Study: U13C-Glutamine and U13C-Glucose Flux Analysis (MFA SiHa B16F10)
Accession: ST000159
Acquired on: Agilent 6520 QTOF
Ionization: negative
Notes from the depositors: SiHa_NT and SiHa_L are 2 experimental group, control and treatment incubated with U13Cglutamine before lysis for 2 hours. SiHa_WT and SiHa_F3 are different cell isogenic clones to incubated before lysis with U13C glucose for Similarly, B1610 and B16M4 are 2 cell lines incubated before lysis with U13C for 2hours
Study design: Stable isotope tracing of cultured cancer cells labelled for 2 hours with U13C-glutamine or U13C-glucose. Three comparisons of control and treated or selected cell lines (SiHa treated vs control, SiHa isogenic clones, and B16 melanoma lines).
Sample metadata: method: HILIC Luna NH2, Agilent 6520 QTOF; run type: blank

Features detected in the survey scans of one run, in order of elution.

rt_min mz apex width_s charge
19.87 261.125 8.1e2 11 -
19.89 288.912 1.6e3 47 -
19.89 146.030 8.1e2 26 -
19.91 254.904 1.2e3 18 -
19.91 364.889 1.1e3 45 -
19.91 193.054 1.1e3 10 -
19.91 285.050 9.9e2 11 -
19.91 493.314 8.2e2 11 -
19.92 390.252 1.5e3 131 -
19.92 233.044 1.2e3 14 -
19.92 271.096 1.1e3 12 -
19.92 622.817 7.5e2 13 -
19.92 283.264 7.5e2 40 -
19.94 448.271 1.0e3 24 -
19.94 270.935 8.8e2 26 -
19.94 477.292 7.5e2 25 -
19.94 235.181 7.4e2 14 -
19.96 177.035 1.1e3 31 -
19.96 277.119 9.0e2 9 -
19.96 407.273 8.3e2 14 -
19.97 734.766 1.1e3 51 -
19.97 404.231 1.0e3 52 -
19.97 516.801 9.3e2 24 -
19.97 617.350 7.4e2 20 -
19.99 265.006 1.0e3 20 -
20.01 581.361 1.0e3 8 -
20.01 276.880 1.0e3 21 -
20.02 264.007 1.5e3 170 -
20.02 502.838 8.5e2 22 -
20.02 400.859 8.3e2 19 -
20.04 177.895 1.1e3 22 -
20.04 519.329 7.5e2 31 -
20.06 551.812 1.2e3 22 -
20.06 235.109 8.7e2 13 -
20.07 253.021 1.4e3 65 -
20.07 351.861 1.3e3 116 -
20.07 233.040 1.1e3 6 -
20.07 285.049 8.7e2 41 -
20.07 361.192 8.1e2 7 -
20.07 672.756 7.8e2 6 -
20.07 437.971 7.7e2 26 -
20.09 475.304 1.5e3 51 1
20.09 461.290 1.4e3 55 -
20.09 157.124 1.0e3 40 -
20.09 217.101 1.0e3 41 -
20.11 285.096 1.0e3 11 -
20.12 134.971 1.2e3 30 -
20.12 132.935 8.5e2 52 -
20.14 259.921 1.7e3 30 -
20.14 358.880 1.1e3 46 -
20.14 379.908 9.7e2 33 -
20.14 361.189 9.3e2 25 -
20.14 276.881 8.7e2 15 -
20.14 445.289 8.3e2 39 -
20.16 339.897 1.2e3 30 -
20.16 254.907 9.4e2 14 -
20.17 193.052 1.2e3 16 -
20.17 177.898 1.1e3 4 -
20.19 159.893 1.4e3 87 -
20.19 191.021 1.2e3 43 -
20.19 406.245 8.8e2 9 -
20.21 152.930 9.3e2 65 -
20.22 337.062 1.0e3 55 -
20.22 254.902 9.6e2 9 -
20.24 448.270 9.1e2 32 -
20.26 581.368 1.2e3 79 -
20.27 304.171 9.6e2 40 -
20.27 538.809 8.6e2 12 -
20.27 476.315 8.0e2 12 -
20.27 492.806 7.8e2 12 -
20.29 210.928 1.7e3 65 -
20.29 339.897 1.6e3 18 -
20.29 551.817 1.3e3 99 -
20.29 138.937 1.2e3 40 -
20.29 637.785 1.2e3 40 -
20.29 155.059 1.1e3 49 -
20.29 463.275 9.1e2 18 -
20.29 683.789 8.2e2 28 -
20.29 320.885 8.2e2 17 -
20.29 493.315 8.1e2 20 -
20.29 654.756 7.4e2 9 -
20.31 435.281 1.2e3 35 -
20.31 271.099 1.1e3 38 -
20.31 177.040 1.1e3 6 -
20.32 432.264 1.5e3 128 -
20.32 307.079 1.1e3 56 -
20.32 177.896 1.1e3 13 -
20.32 516.807 1.0e3 9 2
20.34 192.069 1.3e3 40 -
20.36 176.975 1.2e3 51 -
20.36 308.078 8.8e2 56 -
20.36 377.191 7.6e2 32 -
20.37 275.106 1.3e3 42 -
20.37 681.792 8.6e2 27 -
20.39 259.923 1.7e3 12 -
20.39 248.975 1.5e3 9 -
20.39 295.889 8.7e2 104 -
20.39 270.936 8.3e2 18 -
20.41 260.920 1.3e3 34 -
20.41 265.003 1.1e3 38 -
20.41 450.284 1.1e3 5 -
20.42 514.947 1.3e3 42 -
20.42 208.071 1.1e3 9 -
20.42 489.292 9.1e2 14 -
20.44 593.781 8.8e2 48 -
20.46 407.268 7.4e2 16 -
20.47 595.786 1.6e3 50 -
20.47 502.836 1.3e3 29 -
20.47 435.276 1.0e3 9 -
20.47 400.861 9.0e2 18 -
20.49 259.919 1.7e3 8 -
20.49 270.890 1.4e3 16 -
20.49 177.893 1.1e3 9 -
20.49 361.194 8.9e2 10 -
20.49 417.874 7.8e2 44 -
20.51 285.096 9.4e2 8 -
20.51 544.845 7.8e2 42 -
20.52 233.042 1.3e3 21 -
20.52 271.097 1.1e3 41 -
20.52 211.078 7.7e2 14 -
20.54 379.906 1.1e3 19 -
20.54 318.145 1.0e3 29 -
20.56 435.279 1.1e3 61 -
20.56 319.888 7.7e2 33 -
20.56 475.034 7.6e2 5 -
20.57 761.767 1.1e3 34 -
20.59 340.982 9.1e2 31 -
20.59 340.897 8.9e2 10 -
20.61 177.896 1.1e3 44 -
20.62 120.038 1.0e3 42 -
20.62 1041.043 9.6e2 75 -
20.62 593.772 8.8e2 7 -
20.64 516.810 1.1e3 17 -
20.64 191.020 9.9e2 46 -
20.64 465.283 8.1e2 28 -
20.64 519.333 7.6e2 7 -
20.66 475.303 1.5e3 69 -
20.66 505.987 1.5e3 26 -
20.66 607.381 8.5e2 118 -
20.67 150.935 1.5e3 86 -
20.67 288.909 1.2e3 13 -
20.67 406.247 1.1e3 73 -
20.67 683.785 9.2e2 7 -
20.67 699.791 8.2e2 10 -
20.67 261.128 8.2e2 29 -
20.69 276.880 1.0e3 35 -
20.69 168.963 7.6e2 17 -
20.71 138.936 1.6e3 62 -
20.71 448.268 9.3e2 43 -
20.72 956.975 1.5e3 55 -
20.72 307.082 1.0e3 13 -
20.72 254.956 7.5e2 10 -
20.74 397.043 1.0e3 16 -
20.74 361.188 1.0e3 27 -
20.74 363.204 7.4e2 62 -
20.76 233.046 1.3e3 20 -
20.77 192.070 1.2e3 42 -
20.77 473.290 1.1e3 89 -
20.77 597.813 9.0e2 10 -
20.77 320.887 8.6e2 11 -
20.77 489.288 8.0e2 7 -
20.77 320.167 7.5e2 5 -
20.79 400.861 1.1e3 21 -
20.79 255.232 8.5e2 13 -
20.81 319.887 8.4e2 18 -
20.82 613.787 1.2e3 77 -
20.82 516.798 1.2e3 7 -
20.84 581.814 9.7e2 66 -
20.87 428.838 1.6e3 103 -
20.87 450.290 1.0e3 42 -
20.87 304.170 9.8e2 63 -
20.87 312.982 8.7e2 8 -
20.87 418.250 8.3e2 36 -
20.89 155.059 1.2e3 12 -
20.89 347.214 7.7e2 10 -
20.91 134.972 1.5e3 89 -
20.91 434.971 1.2e3 166 -
20.91 198.953 1.1e3 64 -
20.91 141.016 7.7e2 57 -
20.91 611.788 7.5e2 72 -
20.91 691.981 7.4e2 13 -
20.92 253.019 1.1e3 11 -
20.92 318.149 1.1e3 70 -
20.92 168.966 7.5e2 9 -
20.94 307.079 1.4e3 100 -
20.94 208.070 9.4e2 34 -
20.94 435.275 8.8e2 6 -
20.94 475.034 8.0e2 14 -
20.97 431.835 1.5e3 101 -
20.97 340.894 8.9e2 28 -
20.97 726.783 7.6e2 58 -
20.99 210.926 1.3e3 9 -
20.99 459.307 1.2e3 18 -
20.99 400.865 1.1e3 12 -
20.99 477.285 7.7e2 4 -
21.01 265.003 1.3e3 38 -
21.01 312.986 1.0e3 66 -
21.01 157.125 8.6e2 13 -
21.02 270.886 1.4e3 86 -
21.02 423.274 1.2e3 109 -
21.02 273.006 7.4e2 15 -
21.04 176.981 1.1e3 7 -
21.04 319.890 8.4e2 20 -
21.04 654.750 8.1e2 27 -
21.04 604.813 8.0e2 30 -
21.06 288.914 1.0e3 11 -
21.06 544.846 9.1e2 38 -
21.07 285.098 1.0e3 17 -
21.07 1041.040 9.3e2 103 -
21.09 362.899 7.6e2 24 -
21.11 465.283 9.2e2 23 -
21.11 489.297 9.2e2 30 1
21.12 178.892 7.6e2 7 -
21.14 356.994 1.3e3 84 -
21.14 404.233 1.1e3 69 -
21.14 276.877 1.1e3 9 -
21.14 614.784 8.5e2 95 -
21.14 276.929 7.9e2 31 -
21.16 804.767 9.0e2 62 -
21.16 364.890 7.9e2 30 -
21.17 264.011 1.3e3 11 -
21.17 432.833 1.2e3 187 -
21.17 208.070 1.1e3 75 -
21.17 308.075 9.8e2 10 -
21.17 255.233 9.7e2 74 -
21.17 217.104 8.3e2 5 -
21.17 733.766 7.7e2 34 -
21.19 613.789 1.3e3 13 -
21.19 379.909 1.2e3 33 -
21.21 192.068 1.1e3 10 -
21.21 418.243 7.9e2 4 -
21.22 253.022 1.4e3 24 -
21.22 630.794 1.2e3 127 -
21.22 597.812 1.1e3 17 -
21.24 450.293 1.1e3 48 -
21.24 376.856 1.0e3 26 -
21.24 701.799 8.4e2 53 -
21.24 347.211 8.0e2 21 -
21.26 514.947 1.3e3 55 -
21.27 150.936 1.4e3 37 -
21.29 157.124 1.1e3 18 -
21.29 434.293 9.8e2 54 -
21.31 459.310 1.1e3 6 -
21.31 254.955 1.0e3 6 -
21.31 838.744 9.6e2 69 -
21.31 581.365 7.4e2 24 -
21.32 217.102 1.0e3 42 -
21.32 168.963 9.3e2 30 -
21.32 538.806 9.0e2 137 -
21.34 210.927 1.3e3 10 -
21.34 285.095 1.2e3 45 -
21.34 597.823 1.1e3 25 -
21.34 235.111 1.0e3 29 -
21.34 736.768 8.9e2 42 -
21.34 786.762 7.9e2 22 -
21.34 381.906 7.8e2 13 -
21.36 379.907 1.3e3 9 -
21.36 492.800 1.0e3 95 -
21.39 358.880 1.5e3 70 -
21.41 551.809 1.1e3 12 -
21.42 288.911 1.0e3 45 -
21.42 276.877 9.4e2 11 -
21.42 489.290 7.8e2 7 -
21.42 674.794 7.7e2 38 1
21.44 516.804 1.4e3 6 -
21.44 198.951 1.1e3 13 -
21.44 742.757 7.7e2 45 -
21.46 177.039 1.2e3 14 -
21.46 550.768 1.2e3 200 -
21.46 146.028 9.1e2 13 -
21.47 59.015 1.2e3 21 -
21.47 317.892 1.1e3 96 -
21.47 699.796 1.0e3 40 -
21.47 235.111 9.1e2 11 -
21.47 445.292 8.5e2 9 -
21.47 463.281 8.3e2 38 -
21.49 260.918 1.7e3 72 -
21.49 598.822 8.9e2 54 -
21.49 196.991 8.1e2 43 -
21.52 492.804 8.8e2 18 -
21.52 120.037 8.6e2 28 -
21.54 379.911 1.4e3 17 -
21.54 98.953 1.4e3 63 -
21.54 459.307 1.3e3 22 -
21.54 152.930 9.1e2 51 -
21.54 381.901 8.0e2 16 -
21.54 562.830 7.7e2 17 -
21.56 516.818 1.3e3 16 -
21.56 361.190 1.0e3 103 -
21.57 270.936 8.4e2 18 -
21.59 428.838 1.4e3 88 -
21.59 356.995 1.3e3 96 -
21.59 210.923 1.1e3 26 -
21.61 195.030 1.8e3 20 -
21.61 198.956 1.3e3 52 -
21.61 276.880 1.0e3 30 -
21.61 624.820 8.6e2 12 -
21.62 544.841 1.1e3 11 -
21.62 475.035 8.1e2 31 -
21.64 177.035 1.2e3 7 -
21.64 435.279 9.8e2 29 -
21.64 465.285 8.2e2 34 -
21.64 444.954 7.6e2 12 -
21.66 176.978 1.2e3 47 -
21.66 492.798 1.1e3 7 -
21.66 312.984 9.8e2 22 -
21.66 191.017 9.5e2 9 -
21.66 198.953 7.6e2 7 -
21.67 478.838 1.5e3 162 1
21.67 700.793 1.5e3 10 -
21.67 544.848 9.7e2 11 -
21.67 253.023 9.5e2 9 -
21.67 543.853 8.0e2 8 -
21.69 614.792 9.1e2 10 -
21.69 491.296 7.5e2 8 -
21.71 516.808 1.5e3 15 -
21.71 459.830 1.3e3 108 -
21.71 491.802 1.1e3 155 -
21.71 317.895 1.0e3 15 -
21.71 448.266 7.8e2 19 -
21.72 555.818 8.0e2 16 -
21.74 248.970 8.8e2 7 -
21.74 582.813 8.3e2 85 -
21.74 175.958 7.4e2 23 -
21.76 698.763 8.6e2 49 -
21.77 423.273 9.6e2 78 -
21.79 595.802 1.5e3 16 -
21.79 551.814 1.1e3 7 -
21.79 254.956 9.6e2 40 -
21.79 320.888 8.6e2 52 -
21.79 475.034 8.5e2 20 -
21.79 543.849 8.2e2 30 -
21.81 351.864 7.7e2 14 -
21.82 270.889 1.2e3 13 -
21.82 475.303 1.1e3 53 -
21.84 593.781 1.0e3 88 -
21.86 195.034 1.5e3 7 -
21.86 319.888 1.3e3 55 -
21.86 314.882 9.0e2 18 -
21.87 254.906 1.3e3 117 -
21.87 285.049 1.1e3 78 -
21.87 837.747 8.0e2 55 -
21.87 648.812 7.7e2 26 -
21.89 477.289 7.4e2 14 -
21.91 502.834 1.7e3 23 1
21.91 597.818 1.4e3 44 -
21.91 461.292 1.3e3 46 -
21.92 428.835 1.4e3 7 1
21.92 562.840 7.6e2 12 -
21.94 614.784 1.1e3 53 1
21.94 157.123 9.8e2 53 -
21.96 376.860 1.0e3 23 -
21.96 248.972 9.4e2 25 -
21.96 318.147 7.5e2 12 -
21.97 253.021 1.4e3 47 -
21.97 684.786 1.1e3 42 -
21.97 473.289 8.7e2 42 -
21.97 778.774 7.9e2 48 -
21.99 192.071 9.9e2 9 -
21.99 404.231 8.3e2 57 -
22.01 459.307 1.1e3 48 -
22.01 265.003 9.1e2 53 -
22.01 295.891 8.5e2 11 -
22.02 390.252 1.0e3 55 -
22.02 461.286 9.8e2 9 -
22.02 362.895 7.5e2 23 -
22.04 443.869 7.7e2 39 -
22.06 270.885 1.3e3 37 -
22.06 701.802 1.0e3 6 -
22.07 521.847 1.2e3 68 -
22.09 492.802 9.2e2 25 -
22.09 593.775 8.3e2 7 -
22.09 717.758 7.7e2 58 -
22.11 351.862 9.1e2 25 -
22.11 664.782 7.7e2 70 -
22.12 233.044 1.1e3 26 -
22.12 198.953 1.0e3 19 -
22.12 318.150 9.5e2 53 -
22.12 659.791 9.3e2 60 1
22.12 381.901 8.1e2 6 -
22.14 804.768 1.1e3 26 -
22.14 276.928 8.9e2 14 -
22.14 493.311 7.5e2 16 -
22.16 196.994 1.2e3 18 -
22.16 604.814 1.1e3 51 -
22.16 168.964 9.3e2 29 -
22.16 435.280 7.9e2 41 -
22.16 285.095 7.6e2 15 -
22.17 334.145 8.7e2 53 -
22.19 492.804 9.9e2 9 -
22.19 698.759 9.2e2 21 -
22.21 295.890 8.7e2 8 -
22.22 320.884 1.0e3 22 -
22.22 475.039 9.6e2 8 -
22.22 733.769 9.4e2 86 -
22.24 254.959 1.1e3 8 -
22.24 176.974 1.1e3 7 -
22.24 444.956 7.8e2 40 -
22.26 177.038 1.1e3 36 -
22.26 295.893 8.0e2 17 -
